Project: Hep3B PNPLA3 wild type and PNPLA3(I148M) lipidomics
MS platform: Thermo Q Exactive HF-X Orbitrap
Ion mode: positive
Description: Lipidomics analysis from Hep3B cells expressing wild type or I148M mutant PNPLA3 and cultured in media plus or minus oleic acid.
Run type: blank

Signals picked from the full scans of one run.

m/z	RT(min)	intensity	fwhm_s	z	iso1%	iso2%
294.243	15.62	1.1e5	60	-	-	-
241.180	15.62	1.0e5	17	-	-	-
726.657	15.62	1.0e5	55	-	-	-
552.244	15.62	9.6e4	6	-	-	-
362.926	15.62	9.5e4	19	-	-	-
695.644	15.62	9.1e4	12	-	-	-
947.286	15.64	1.9e5	4	1	84	-
701.409	15.64	1.5e5	112	-	-	-
309.227	15.64	1.3e5	140	-	-	-
549.481	15.64	1.2e5	38	-	-	-
815.779	15.64	1.1e5	33	-	-	-
413.324	15.64	1.1e5	19	-	-	-
577.513	15.64	1.1e5	6	-	-	-
321.240	15.64	1.1e5	15	-	-	-
420.347	15.64	9.8e4	53	-	-	-
547.072	15.64	9.0e4	13	-	-	-
300.253	15.64	8.3e4	21	-	-	-
674.504	15.65	1.2e5	15	-	-	-
274.201	15.65	1.1e5	53	-	-	-
227.200	15.67	1.5e5	157	-	-	-
1012.910	15.67	1.2e5	8	-	-	-
330.300	15.67	1.1e5	12	-	-	-
299.221	15.67	7.7e4	13	-	-	-
272.259	15.68	1.2e5	5	-	-	-
528.437	15.68	1.0e5	17	-	-	-
457.272	15.70	1.4e5	229	-	-	-
299.110	15.70	9.3e4	36	-	-	-
470.350	15.71	1.2e5	14	-	-	-
258.170	15.71	1.1e5	20	-	-	-
280.097	15.71	1.1e5	43	-	-	-
239.128	15.71	8.5e4	8	-	-	-
386.328	15.71	8.1e4	6	-	-	-
619.596	15.73	1.1e5	13	-	-	-
700.671	15.73	1.1e5	10	-	-	-
229.105	15.73	1.1e5	8	-	-	-
418.331	15.73	1.0e5	15	-	-	-
225.185	15.73	1.0e5	20	-	-	-
265.216	15.73	8.9e4	4	-	-	-
784.729	15.74	2.0e5	10	1	43	-
241.122	15.74	1.7e5	221	-	-	-
